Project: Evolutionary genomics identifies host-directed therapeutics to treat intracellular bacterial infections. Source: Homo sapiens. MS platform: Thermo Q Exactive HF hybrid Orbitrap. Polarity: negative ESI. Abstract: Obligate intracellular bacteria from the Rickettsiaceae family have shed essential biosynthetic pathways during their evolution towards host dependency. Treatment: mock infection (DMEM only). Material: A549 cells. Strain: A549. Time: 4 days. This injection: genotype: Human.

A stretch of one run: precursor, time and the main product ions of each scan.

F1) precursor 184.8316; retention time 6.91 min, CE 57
110.8991 100
108.9019 54

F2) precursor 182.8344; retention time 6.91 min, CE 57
108.9019 100

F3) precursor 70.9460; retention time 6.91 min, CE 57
51.8619 100
53.2916 89

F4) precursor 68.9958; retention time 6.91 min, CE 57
68.9958 100
51.6372 2

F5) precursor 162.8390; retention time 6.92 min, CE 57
162.8392 100
118.9921 1

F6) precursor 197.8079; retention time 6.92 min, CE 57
162.8392 100
197.8080 69
160.8421 34

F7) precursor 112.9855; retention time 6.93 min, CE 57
68.9957 100

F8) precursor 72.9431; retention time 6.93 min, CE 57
63.6078 100
71.1245 100
63.5473 96
54.8738 95
52.7313 94
61.5631 93
53.6519 92
60.0732 91
59.4441 91
66.7706 91
69.1336 90
64.1374 89
60.0028 88
51.1607 88
53.0624 87
52.0573 84
70.3465 84
54.2894 83
64.2809 83
60.8974 81

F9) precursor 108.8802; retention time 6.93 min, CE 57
78.1539 100
75.8074 93
64.1200 86
58.0601 83
88.2414 80
54.2282 74

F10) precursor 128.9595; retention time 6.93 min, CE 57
118.4394 100
113.3894 96
101.8793 90

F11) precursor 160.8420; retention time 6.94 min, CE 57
160.8421 100
160.8744 2
160.8007 2
160.8667 1

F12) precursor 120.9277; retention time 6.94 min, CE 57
108.9442 100
86.6505 88
100.5302 75
58.7421 74
57.5341 73

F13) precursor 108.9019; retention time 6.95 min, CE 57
108.9019 100
57.3849 8
50.4650 8
75.0247 7

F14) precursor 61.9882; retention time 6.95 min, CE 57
61.9883 100

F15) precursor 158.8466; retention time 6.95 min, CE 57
158.8470 100
62.9519 2
60.9290 2

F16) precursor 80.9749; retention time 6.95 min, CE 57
76.3141 100
77.8660 83
68.7364 81

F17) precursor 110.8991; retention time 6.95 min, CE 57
110.8992 100
64.6054 7
53.8066 5
69.6049 5

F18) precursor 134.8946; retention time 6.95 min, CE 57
134.8947 100
99.9258 21

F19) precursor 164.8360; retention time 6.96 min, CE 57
164.8364 100
164.8698 2
164.7933 1

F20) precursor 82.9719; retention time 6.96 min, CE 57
51.7821 100
75.9485 100
58.8618 91

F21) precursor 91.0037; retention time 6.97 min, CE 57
71.0285 100
72.6702 88
73.8627 87
66.0616 86
80.3051 84

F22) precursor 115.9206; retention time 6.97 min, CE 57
115.9207 100
99.9258 86

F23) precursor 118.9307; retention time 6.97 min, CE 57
118.9267 100
101.9240 56
71.6284 25
86.4936 25
65.5080 23
79.5355 22

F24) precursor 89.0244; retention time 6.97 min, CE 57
89.0245 100
71.6427 3

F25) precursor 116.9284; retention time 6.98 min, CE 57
116.9285 100
99.9258 68
73.0295 17
100.9259 2

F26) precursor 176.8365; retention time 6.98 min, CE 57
176.8366 100
92.9956 2
150.0156 1
142.9072 1
156.8253 1

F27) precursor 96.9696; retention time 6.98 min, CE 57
78.9590 100
96.9696 13

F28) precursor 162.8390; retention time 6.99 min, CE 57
162.8393 100
162.8717 2
162.7980 2

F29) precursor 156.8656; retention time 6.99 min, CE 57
156.8656 100
121.8967 3
143.0476 3
76.7386 2
61.2195 2
92.5162 2

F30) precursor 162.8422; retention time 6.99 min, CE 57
162.8393 100
162.7997 1
162.8712 1
162.8658 1
162.8869 1
